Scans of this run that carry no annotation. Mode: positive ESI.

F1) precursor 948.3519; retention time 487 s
n         Peak m/z  RA
1         944.627   301
2         931.419   262
3         886.414   214
4         769.764   218
5         747.330   243
6         741.447   243
7         701.210   248
8         624.371   228
9         507.306   568
10        506.367   214
11        506.310   684
12        473.225   223
13        467.534   315
14        466.529   1000
15        448.311   228
16        420.191   218
17        352.117   223
18        349.207   214
19        291.167   223
20        282.291   252
21        279.051   238
22        169.099   223

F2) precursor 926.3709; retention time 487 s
n         Peak m/z  RA
1         924.000   84
2         923.013   159
3         922.004   75
4         910.445   65
5         908.448   71
6         895.410   64
7         876.409   94
8         861.152   64
9         831.416   81
10        628.779   65
11        537.194   72
12        507.312   203
13        506.304   1000
14        490.352   96
15        461.176   66
16        448.302   65
17        446.289   100
18        404.316   71
19        394.171   68
20        366.305   80
21        226.950   126
22        151.114   65

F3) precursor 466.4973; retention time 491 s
n         Peak m/z  RA
1         464.279   1000
2         463.325   233
3         448.381   156
4         443.222   156
5         434.290   153
6         433.488   149
7         424.128   145
8         386.217   145
9         325.219   207
10        307.227   178
11        289.131   171
12        269.108   153
13        265.958   178
14        261.113   171
15        259.095   189
16        210.167   247
17        208.061   182
18        200.109   145
19        175.031   164
20        163.099   167
21        147.968   196
22        147.101   160

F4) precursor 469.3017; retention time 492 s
n         Peak m/z  RA
1         467.534   644
2         467.358   85
3         466.533   1000
4         448.338   106
5         415.903   85
6         388.225   93
7         376.130   95
8         366.298   172
9         347.340   91
10        343.218   93
11        325.212   87
12        310.184   108
13        301.794   89
14        298.990   83
15        264.937   99
16        251.949   108
17        242.143   87
18        223.075   89
19        214.253   106
20        202.084   93
21        189.168   95
22        109.105   101

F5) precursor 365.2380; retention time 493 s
n         Peak m/z  RA
1         363.288   928
2         363.163   664
3         350.271   509
4         337.205   500
5         334.312   409
6         311.088   382
7         307.188   427
8         299.191   391
9         294.934   427
10        286.309   400
11        285.216   445
12        250.108   373
13        242.895   373
14        240.094   382
15        226.949   627
16        219.150   400
17        160.092   527
18        158.964   1000
19        150.098   464
20        135.081   455
21        135.003   537
22        108.079   391

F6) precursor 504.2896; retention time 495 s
n         Peak m/z  RA
1         502.324   192
2         486.343   196
3         471.275   211
4         470.291   226
5         467.279   177
6         447.295   297
7         446.278   290
8         413.290   203
9         378.239   233
10        359.215   196
11        358.268   222
12        347.202   188
13        346.243   173
14        336.181   293
15        330.283   184
16        288.201   199
17        281.149   545
18        280.150   1000
19        257.186   177
20        237.108   192
21        212.101   237
22        176.070   372

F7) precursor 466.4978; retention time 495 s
n         Peak m/z  RA
1         464.276   1000
2         463.422   268
3         463.307   261
4         444.169   306
5         437.270   293
6         431.439   280
7         420.329   363
8         408.185   319
9         406.170   299
10        398.309   274
11        371.740   312
12        358.232   338
13        264.189   261
14        257.885   408
15        236.143   325
16        230.077   395
17        201.123   255
18        193.077   274
19        192.185   363
20        190.105   268
21        160.124   280
22        150.127   293

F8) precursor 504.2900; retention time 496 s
n         Peak m/z  RA
1         502.269   146
2         501.389   231
3         496.348   193
4         447.146   150
5         446.285   315
6         413.302   159
7         411.681   143
8         365.247   143
9         362.227   146
10        344.215   315
11        341.722   159
12        340.308   146
13        336.180   143
14        332.938   143
15        322.880   171
16        318.167   143
17        280.151   1000
18        207.141   153
19        184.105   190
20        183.098   327
21        176.068   287
22        165.095   162

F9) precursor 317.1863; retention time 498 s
n         Peak m/z  RA
1         315.227   1000
2         315.155   150
3         315.105   278
4         296.194   147
5         263.175   157
6         251.188   160
7         238.236   157
8         237.226   150
9         221.116   134
10        207.101   144
11        189.842   194
12        166.062   164
13        162.094   171
14        155.072   194
15        149.093   144
16        135.114   211
17        125.058   137
18        123.111   130
19        123.073   184
20        111.051   248
21        107.088   150
22        107.045   140

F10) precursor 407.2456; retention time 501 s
n         Peak m/z  RA
1         405.295   986
2         405.211   534
3         401.262   671
4         391.215   562
5         369.382   713
6         366.279   767
7         360.938   521
8         350.156   548
9         327.163   589
10        318.179   836
11        301.179   603
12        281.239   589
13        251.192   521
14        223.139   534
15        205.193   548
16        205.082   671
17        183.059   849
18        167.032   945
19        157.103   767
20        149.020   1000
21        121.104   644
22        115.885   658

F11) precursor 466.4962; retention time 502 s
n         Peak m/z  RA
1         464.274   1000
2         460.728   369
3         460.233   291
4         434.342   284
5         422.127   298
6         421.146   284
7         361.274   291
8         355.264   461
9         317.884   383
10        311.188   298
11        302.199   305
12        299.190   340
13        292.296   383
14        265.948   326
15        257.196   312
16        242.279   291
17        202.098   291
18        202.011   390
19        200.090   454
20        163.114   319
21        150.132   397
22        121.029   355

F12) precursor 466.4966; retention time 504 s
n         Peak m/z  RA
1         464.790   354
2         464.261   1000
3         463.288   313
4         449.308   299
5         442.230   258
6         436.284   313
7         427.358   279
8         392.246   258
9         384.284   299
10        381.283   299
11        345.182   293
12        336.254   367
13        325.112   299
14        319.305   279
15        310.248   245
16        305.218   272
17        283.030   272
18        243.939   306
19        219.027   299
20        214.260   265
21        163.147   286
22        131.077   265

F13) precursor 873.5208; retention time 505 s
n         Peak m/z  RA
1         787.881   52
2         782.829   53
3         622.330   52
4         602.943   53
5         567.325   72
6         537.333   68
7         501.744   57
8         490.312   73
9         466.532   50
10        450.299   144
11        449.299   429
12        448.290   1000
13        446.243   56
14        439.281   53
15        427.284   52
16        410.226   66
17        322.205   50
18        315.240   62
19        301.213   52
20        187.054   53
21        150.054   52
22        89.063    54

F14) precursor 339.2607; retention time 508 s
n         Peak m/z  RA
1         337.269   571
2         337.195   416
3         337.114   818
4         332.928   480
5         320.301   1000
6         311.282   480
7         302.181   805
8         292.109   519
9         278.174   571
10        273.179   545
11        267.273   675
12        245.189   636
13        242.161   506
14        241.255   571
15        233.151   610
16        210.929   480
17        195.133   532
18        166.085   584
19        163.112   558
20        140.111   454
21        135.003   467
22        130.092   467

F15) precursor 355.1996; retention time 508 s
n         Peak m/z  RA
1         353.365   654
2         353.263   1000
3         336.772   356
4         335.292   693
5         331.292   366
6         326.228   495
7         323.259   346
8         313.189   416
9         307.227   436
10        289.950   455
11        271.122   515
12        258.090   426
13        230.099   485
14        197.187   505
15        184.081   445
16        177.158   416
17        169.194   356
18        137.132   614
19        109.109   792

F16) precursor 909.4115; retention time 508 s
n         Peak m/z  RA
1         905.425   128
2         782.395   157
3         781.394   271
4         760.376   131
5         718.373   128
6         706.769   131
7         700.354   214
8         699.358   689
9         698.360   1000
10        597.334   217
11        596.330   134
12        570.279   584
13        554.855   140
14        523.231   134
15        503.131   128
16        487.236   197
17        475.926   185
18        475.361   134
19        441.251   140
20        435.244   191
21        398.250   131
22        341.171   142

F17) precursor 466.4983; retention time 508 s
n         Peak m/z  RA
1         464.725   413
2         464.282   804
3         464.210   380
4         463.790   696
5         463.298   772
6         423.248   1000
7         423.148   446
8         385.900   435
9         382.831   424
10        349.177   435
11        342.102   402
12        339.296   424
13        327.199   609
14        320.144   696
15        242.281   380
16        233.129   467
17        221.137   413
18        203.177   391
19        159.979   674
20        150.130   500
21        150.096   587
22        108.085   489

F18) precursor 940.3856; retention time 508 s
n         Peak m/z  RA
1         925.447   434
2         924.440   535
3         923.435   527
4         922.448   1000
5         908.434   465
6         895.515   612
7         892.424   845
8         890.421   465
9         870.460   543
10        770.291   450
11        707.326   659
12        691.304   426
13        677.334   512
14        675.302   550
15        657.305   481
16        503.192   488
17        477.185   605
18        421.116   659
19        409.191   535
20        377.175   597
21        277.078   550
22        257.193   473

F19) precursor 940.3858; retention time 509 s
n         Peak m/z  RA
1         922.454   633
2         904.452   333
3         863.566   360
4         840.369   400
5         808.346   1000
6         725.369   347
7         709.333   320
8         689.311   700
9         657.289   473
10        539.387   327
11        535.218   407
12        521.229   320
13        503.204   333
14        422.282   347
15        409.193   433
16        377.182   360
17        353.145   307
18        306.043   313
19        299.135   407
20        283.101   313
21        243.098   367
22        126.131   360

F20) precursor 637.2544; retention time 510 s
n         Peak m/z  RA
1         635.326   211
2         634.433   203
3         582.248   177
4         581.238   815
5         566.327   131
6         526.176   129
7         525.184   403
8         492.240   157
9         482.389   147
10        450.156   131
11        430.917   172
12        394.093   154
13        393.089   612
14        338.025   183
15        337.023   1000
16        317.310   257
17        313.145   157
18        313.121   129
19        307.010   134
20        260.985   126
21        220.930   134
22        155.077   170

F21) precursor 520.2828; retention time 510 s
n         Peak m/z  RA
1         518.528   728
2         518.358   961
3         517.441   611
4         504.257   559
5         490.352   663
6         471.509   598
7         465.270   650
8         452.358   585
9         449.329   676
10        421.293   663
11        420.271   741
12        416.285   663
13        381.295   806
14        333.124   598
15        311.121   611
16        306.203   1000
17        213.180   624
18        174.079   689
19        158.965   689
20        144.117   741
21        138.053   611
22        136.041   663

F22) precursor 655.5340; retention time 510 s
n         Peak m/z  RA
1         653.390   22
2         639.304   22
3         638.313   35
4         637.312   109
5         608.403   25
6         582.242   28
7         581.239   54
8         525.174   22
9         391.162   42
10        355.247   22
11        341.289   72
12        340.382   20
13        340.288   258
14        340.196   22
15        339.287   1000
16        339.192   53
17        337.105   32
18        336.281   21
19        335.153   21
20        186.064   28
21        123.098   22
22        51.029    20

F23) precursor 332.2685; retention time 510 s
n         Peak m/z  RA
1         330.259   503
2         313.751   422
3         313.170   252
4         296.248   320
5         269.238   456
6         239.235   252
7         228.238   286
8         141.068   367
9         122.094   939
10        105.863   238
11        105.069   1000
12        95.087    272

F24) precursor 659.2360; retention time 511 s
n         Peak m/z  RA
1         657.353   46
2         657.230   69
3         656.415   39
4         655.429   38
5         639.320   48
6         638.302   51
7         524.183   34
8         515.190   33
9         391.168   46
10        347.232   38
11        343.240   56
12        342.210   34
13        341.295   111
14        340.841   44
15        340.290   575
16        340.192   64
17        339.287   1000
18        339.189   38
19        336.272   34
20        308.159   31
21        301.212   35
22        186.063   36

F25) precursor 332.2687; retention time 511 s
n         Peak m/z  RA
1         330.257   339
2         317.300   281
3         314.294   208
4         313.261   276
5         303.888   234
6         291.120   208
7         285.892   224
8         277.220   323
9         265.958   281
10        252.913   188
11        228.235   208
12        211.210   229
13        201.084   193
14        199.142   214
15        193.201   203
16        193.115   188
17        177.158   214
18        170.103   271
19        151.148   260
20        122.097   1000
21        105.070   891
22        102.088   281

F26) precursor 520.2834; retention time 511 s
n         Peak m/z  RA
1         517.794   215
2         517.362   219
3         492.293   224
4         482.410   268
5         482.362   273
6         476.321   224
7         461.300   215
8         460.306   195
9         459.473   215
10        453.357   200
11        435.162   200
12        360.242   244
13        349.218   239
14        338.183   210
15        306.207   1000
16        288.186   229
17        280.252   190
18        263.133   215
19        259.111   219
20        241.091   210
21        240.082   195
22        182.059   288

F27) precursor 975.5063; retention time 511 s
n         Peak m/z  RA
1         677.335   74
2         661.291   144
3         660.292   571
4         659.286   1000
5         655.417   64
6         654.431   64
7         648.477   60
8         640.366   63
9         638.322   60
10        573.171   61
11        521.358   75
12        430.911   59
13        341.190   59
14        340.293   88
15        339.286   287
16        339.191   71
17        337.221   59
18        337.159   55
19        286.956   54
20        285.173   74
21        223.130   59
22        120.092   64

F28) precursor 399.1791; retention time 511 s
n         Peak m/z  RA
1         391.002   836
2         390.172   791
3         377.141   656
4         376.652   791
5         367.652   881
6         366.671   687
7         365.655   687
8         365.146   746
9         357.130   672
10        341.303   717
11        339.278   642
12        329.196   717
13        318.239   627
14        283.271   1000
15        259.197   806
16        252.885   656
17        249.096   776
18        231.096   672
19        156.137   791
20        147.114   656
21        146.990   642
22        145.100   656

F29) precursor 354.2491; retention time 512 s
n         Peak m/z  RA
1         352.290   1000
2         352.251   576
3         352.198   612
4         336.783   977
5         332.369   518
6         326.275   588
7         318.157   730
8         313.296   624
9         288.927   871
10        279.201   447
11        276.194   541
12        251.132   529
13        227.058   529
14        226.953   718
15        195.142   576
16        193.085   600
17        172.095   671
18        171.112   541
19        160.962   518
20        154.125   612
21        144.101   553
22        137.131   529

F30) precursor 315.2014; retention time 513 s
n         Peak m/z  RA
1         313.241   788
2         313.211   1000
3         273.295   606
4         272.168   621
5         210.130   530
6         206.097   606
7         199.111   621
8         175.075   652
9         169.086   591
10        157.105   591
11        151.072   591
12        139.039   576
13        135.086   848
14        135.045   530
15        133.061   560
16        131.088   712
17        125.060   742
18        119.087   576
19        113.134   621

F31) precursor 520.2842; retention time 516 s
n         Peak m/z  RA
1         518.411   102
2         518.343   374
3         517.377   190
4         517.309   108
5         497.373   119
6         496.380   201
7         492.294   127
8         480.369   298
9         479.369   156
10        478.366   1000
11        466.811   151
12        452.276   138
13        447.315   123
14        446.305   110
15        420.266   190
16        316.201   117
17        306.200   117
18        286.161   106
19        272.155   106
20        191.064   121
21        174.100   104
22        133.089   112

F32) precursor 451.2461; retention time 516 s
n         Peak m/z  RA
1         449.293   634
2         449.206   463
3         448.302   744
4         413.264   1000
5         401.273   780
6         391.260   878
7         382.302   451
8         381.291   537
9         375.112   451
10        365.247   537
11        341.241   537
12        323.223   451
13        265.212   488
14        260.223   463
15        255.126   537
16        217.155   512
17        209.150   573
18        197.075   488
19        188.059   561
20        175.117   610
21        168.068   695
22        163.150   451

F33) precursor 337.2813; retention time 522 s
n         Peak m/z  RA
1         335.339   606
2         335.296   443
3         335.218   672
4         335.186   738
5         335.145   787
6         298.322   590
7         297.318   1000
8         295.677   639
9         285.277   705
10        251.205   672
11        249.926   885
12        237.099   852
13        211.244   656
14        201.194   656
15        199.204   787
16        197.218   672
17        157.155   606
18        153.173   721
19        125.135   869
20        111.119   836
21        97.103    738

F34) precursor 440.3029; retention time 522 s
n         Peak m/z  RA
1         438.245   65
2         417.319   71
3         400.285   75
4         399.281   78
5         381.322   308
6         380.317   1000
7         368.224   83
8         314.231   71
9         307.126   63
10        306.279   125
11        255.232   77
12        237.220   159
13        209.122   69
14        195.131   85
15        166.080   63
16        161.136   62
17        149.132   78
18        145.105   67
19        144.101   124
20        139.119   69
21        113.965   78
22        97.971    65

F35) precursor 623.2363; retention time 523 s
n         Peak m/z  RA
1         621.409   521
2         605.277   438
3         560.237   471
4         559.228   876
5         551.260   1000
6         533.255   653
7         532.252   694
8         532.224   653
9         531.243   570
10        516.250   471
11        500.205   562
12        499.221   430
13        490.331   454
14        487.246   587
15        486.211   529
16        485.232   686
17        478.241   521
18        475.222   727
19        333.197   496
20        321.206   479
21        311.255   413
22        309.216   595

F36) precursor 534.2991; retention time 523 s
n         Peak m/z  RA
1         532.364   689
2         532.320   623
3         503.230   663
4         464.324   1000
5         461.314   623
6         406.257   961
7         403.310   974
8         400.258   623
9         352.297   701
10        338.319   611
11        292.184   753
12        284.334   701
13        275.186   805
14        237.062   611
15        235.127   637
16        231.144   649
17        219.095   675
18        213.125   689
19        191.191   740
20        154.130   883
21        146.123   740
22        109.068   689

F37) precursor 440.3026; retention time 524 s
n         Peak m/z  RA
1         437.234   28
2         415.194   21
3         397.188   23
4         382.323   61
5         381.317   320
6         380.316   1000
7         374.179   17
8         342.139   17
9         332.224   18
10        306.275   26
11        258.059   17
12        255.235   20
13        254.146   16
14        238.220   38
15        237.221   103
16        154.078   19
17        149.132   33
18        145.100   24
19        144.102   136
20        142.086   43
21        141.963   17
22        125.137   20

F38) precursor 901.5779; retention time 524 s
n         Peak m/z  RA
1         466.540   23
2         465.329   11
3         464.318   56
4         463.388   14
5         463.323   284
6         462.926   10
7         462.434   10
8         462.320   1000
9         458.336   10
10        457.208   10
11        454.201   11
12        453.290   10
13        441.344   10
14        430.899   12
15        422.209   10
16        403.300   16
17        402.300   67
18        381.392   10
19        354.174   10
20        275.127   16
21        242.125   11
22        187.147   10

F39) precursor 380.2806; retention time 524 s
n         Peak m/z  RA
1         340.203   125
2         339.322   120
3         339.193   189
4         338.308   269
5         337.308   1000
6         332.206   113
7         331.216   338
8         317.193   173
9         313.204   386
10        303.306   122
11        299.194   132
12        295.193   168
13        262.147   113
14        243.092   144
15        233.127   144
16        203.180   185
17        191.174   113
18        175.146   130
19        171.076   110
20        161.130   125
21        135.117   194
22        109.022   120

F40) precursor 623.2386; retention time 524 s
n         Peak m/z  RA
1         621.418   696
2         606.273   294
3         605.274   645
4         577.240   593
5         559.238   1000
6         552.261   299
7         551.268   490
8         550.251   813
9         549.247   332
10        533.252   425
11        532.233   425
12        531.242   850
13        515.246   556
14        504.241   332
15        503.239   308
16        485.229   476
17        477.232   327
18        463.213   336
19        460.219   304
20        449.270   308
21        349.770   299
22        193.110   308

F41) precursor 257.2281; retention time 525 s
n         Peak m/z  RA
1         219.210   358
2         201.184   288
3         192.141   327
4         187.170   422
5         177.166   294
6         174.159   269
7         173.152   716
8         163.148   416
9         159.139   297
10        153.128   508
11        149.133   480
12        145.120   339
13        139.114   777
14        135.118   333
15        131.106   501
16        123.120   294
17        121.101   263
18        117.091   526
19        103.076   1000
20        97.102    312
21        96.093    306
22        93.069    260

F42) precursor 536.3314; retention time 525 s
n         Peak m/z  RA
1         534.336   856
2         534.269   267
3         533.257   356
4         519.363   246
5         487.350   288
6         486.339   373
7         462.308   373
8         426.121   258
9         366.247   462
10        365.250   1000
11        339.265   267
12        337.253   741
13        309.256   284
14        296.238   288
15        295.163   301
16        292.191   360
17        279.226   313
18        227.110   377
19        191.179   360
20        163.150   415
21        137.136   432
22        129.051   258

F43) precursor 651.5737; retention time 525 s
n         Peak m/z  RA
1         651.573   46
2         649.418   54
3         648.407   42
4         607.430   34
5         602.416   30
6         448.680   32
7         381.299   110
8         380.280   41
9         379.278   55
10        367.270   33
11        347.188   30
12        346.191   31
13        339.315   44
14        338.309   230
15        337.308   1000
16        313.203   42
17        311.172   51
18        265.245   41
19        235.130   31
20        211.042   31
21        207.098   35
22        129.973   46

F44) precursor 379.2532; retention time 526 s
n         Peak m/z  RA
1         377.179   373
2         376.759   316
3         363.322   294
4         361.302   384
5         338.307   384
6         337.310   842
7         331.211   712
8         313.203   491
9         301.213   1000
10        295.194   435
11        282.117   282
12        219.215   288
13        219.174   288
14        175.147   282
15        171.115   294
16        151.151   299
17        150.139   294
18        147.116   294
19        145.095   282
20        144.099   497
21        126.062   384
22        109.101   282

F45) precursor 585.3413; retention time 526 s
n         Peak m/z  RA
1         582.303   214
2         558.371   205
3         538.398   214
4         511.331   214
5         483.149   192
6         335.751   515
7         335.254   232
8         329.246   201
9         327.235   205
10        326.754   227
11        326.259   236
12        320.254   197
13        313.180   223
14        305.187   205
15        270.277   214
16        260.127   1000
17        232.091   323
18        227.204   218
19        200.165   245
20        199.133   258
21        150.130   271
22        150.098   266

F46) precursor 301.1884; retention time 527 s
n         Peak m/z  RA
1         299.184   125
2         299.138   103
3         277.266   105
4         276.261   190
5         276.230   112
6         275.268   112
7         259.256   89
8         258.250   1000
9         257.248   275
10        249.184   92
11        248.202   112
12        240.289   116
13        240.238   199
14        239.232   147
15        230.872   96
16        216.206   107
17        193.204   114
18        189.108   94
19        157.158   96
20        141.160   96
21        135.119   94
22        128.155   100

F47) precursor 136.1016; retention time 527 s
n         Peak m/z  RA
1         134.103   292
2         121.089   758
3         120.080   1000
4         118.064   286
5         108.062   342
6         107.075   367
7         106.064   261
8         99.098    304

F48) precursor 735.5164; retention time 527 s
n         Peak m/z  RA
1         733.451   22
2         731.491   20
3         702.375   19
4         671.393   19
5         612.320   26
6         574.455   25
7         554.906   21
8         495.137   26
9         491.785   20
10        388.170   19
11        382.307   70
12        381.297   236
13        380.287   375
14        379.282   1000
15        378.338   31
16        355.151   21
17        345.107   19
18        321.195   19
19        307.154   21
20        301.211   26
21        221.158   22
22        187.833   19

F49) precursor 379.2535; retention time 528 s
n         Peak m/z  RA
1         377.316   512
2         377.234   536
3         377.179   408
4         376.305   496
5         362.072   392
6         360.253   376
7         340.764   384
8         337.307   608
9         331.214   712
10        321.206   424
11        313.207   488
12        302.219   376
13        301.215   1000
14        296.193   600
15        295.239   600
16        295.197   800
17        273.098   384
18        158.971   528
19        147.119   416
20        145.107   424
21        144.101   408
22        136.029   368

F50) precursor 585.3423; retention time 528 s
n         Peak m/z  RA
1         557.350   223
2         501.259   214
3         455.380   235
4         389.230   202
5         348.251   244
6         335.292   223
7         335.260   239
8         328.200   227
9         326.915   197
10        325.233   261
11        322.284   202
12        301.220   269
13        291.134   231
14        263.175   227
15        261.125   214
16        260.130   1000
17        234.109   248
18        201.109   197
19        175.115   202
20        140.104   235
21        122.100   210
22        115.081   197

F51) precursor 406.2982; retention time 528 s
n         Peak m/z  RA
1         403.293   476
2         389.289   679
3         384.261   560
4         368.246   476
5         363.201   691
6         348.788   488
7         337.138   488
8         301.210   464
9         297.297   560
10        278.185   548
11        266.178   714
12        251.184   476
13        250.178   858
14        248.164   441
15        237.166   583
16        236.164   809
17        221.176   1000
18        206.149   453
19        181.016   703
20        164.104   536
21        137.029   488
22        108.042   464

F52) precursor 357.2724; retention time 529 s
n         Peak m/z  RA
1         355.292   82
2         355.144   52
3         342.316   61
4         341.304   58
5         340.299   86
6         339.351   52
7         339.293   148
8         303.719   58
9         266.259   85
10        265.253   1000
11        261.152   55
12        248.262   65
13        247.244   160
14        195.178   60
15        193.193   59
16        183.172   53
17        174.021   53
18        169.161   58
19        166.075   58
20        158.966   54
21        139.114   67
22        95.085    65

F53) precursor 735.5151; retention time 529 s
n         Peak m/z  RA
1         469.360   99
2         467.539   87
3         437.332   78
4         386.182   87
5         382.299   261
6         381.297   500
7         380.284   500
8         379.282   1000
9         379.049   78
10        377.246   89
11        376.142   94
12        372.205   76
13        344.240   78
14        315.169   92
15        263.133   82
16        250.171   82
17        243.141   85
18        214.155   80
19        199.047   76
20        179.998   82
21        161.098   90
22        158.019   83

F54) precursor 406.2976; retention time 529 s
n         Peak m/z  RA
1         403.313   256
2         364.193   294
3         362.300   256
4         340.298   250
5         333.160   313
6         307.251   344
7         266.166   400
8         251.180   238
9         250.175   1000
10        249.163   238
11        248.158   250
12        236.159   456
13        222.177   281
14        221.177   588
15        216.069   262
16        192.137   281
17        173.093   313
18        165.970   250
19        156.993   250
20        150.083   262
21        136.071   275
22        120.088   300

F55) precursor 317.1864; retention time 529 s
n         Peak m/z  RA
1         315.261   519
2         315.226   1000
3         315.171   683
4         315.140   1000
5         313.193   721
6         254.139   595
7         229.197   671
8         210.112   646
9         183.108   633
10        181.083   582
11        171.112   532
12        165.092   519
13        163.158   532
14        145.105   595
15        144.093   633
16        139.149   557
17        138.140   544
18        137.096   582
19        135.096   696
20        132.083   557
21        97.065    544
22        92.937    544

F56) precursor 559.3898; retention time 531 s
n         Peak m/z  RA
1         557.496   538
2         557.393   420
3         557.324   452
4         557.258   441
5         544.755   441
6         512.361   441
7         478.341   495
8         425.258   549
9         371.145   430
10        359.140   409
11        353.907   420
12        351.788   516
13        347.254   452
14        305.155   430
15        301.213   1000
16        294.951   409
17        256.211   581
18        244.147   420
19        233.081   581
20        226.950   505
21        210.118   495
22        129.931   430

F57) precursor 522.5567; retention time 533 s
n         Peak m/z  RA
1         504.309   825
2         502.430   965
3         502.256   965
4         456.330   947
5         414.233   842
6         369.266   772
7         369.197   825
8         364.130   965
9         338.201   790
10        309.284   737
11        299.279   772
12        273.061   825
13        268.305   754
14        230.077   825
15        214.116   895
16        203.148   719
17        198.059   807
18        189.171   772
19        174.079   807
20        163.002   842
21        135.086   1000
22        133.103   737

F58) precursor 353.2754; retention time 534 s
n         Peak m/z  RA
1         351.289   744
2         349.306   895
3         338.318   488
4         337.382   523
5         336.334   488
6         332.180   523
7         331.296   1000
8         327.220   442
9         325.304   697
10        319.308   442
11        313.282   477
12        313.223   500
13        310.261   442
14        296.981   477
15        296.278   453
16        291.296   570
17        290.187   663
18        288.932   628
19        225.107   674
20        218.170   453
21        167.174   488
22        155.002   639

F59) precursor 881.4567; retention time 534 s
n         Peak m/z  RA
1         879.609   321
2         780.456   474
3         779.443   584
4         706.847   380
5         615.375   314
6         597.335   423
7         596.347   328
8         595.345   1000
9         578.256   365
10        555.229   306
11        554.264   343
12        553.384   365
13        553.254   474
14        521.330   358
15        501.209   306
16        466.532   489
17        446.271   321
18        371.222   306
19        370.084   336
20        320.115   306
21        285.976   358
22        226.958   343

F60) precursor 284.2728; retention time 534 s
n         Peak m/z  RA
1         282.279   529
2         265.250   1000
3         264.266   574
4         262.165   852
5         249.183   618
6         248.245   529
7         247.245   470
8         244.255   529
9         214.189   618
10        205.201   662
11        199.173   588
12        194.189   559
13        181.195   544
14        167.146   647
15        124.121   618
16        107.088   603

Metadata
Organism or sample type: Cyanobacteria
Mass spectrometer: maXis
Preparation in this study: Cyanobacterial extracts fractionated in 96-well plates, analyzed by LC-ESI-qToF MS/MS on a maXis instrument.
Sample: method: LC-ESI-qToF MS/MS, maXis
Title: Cyanobacteria
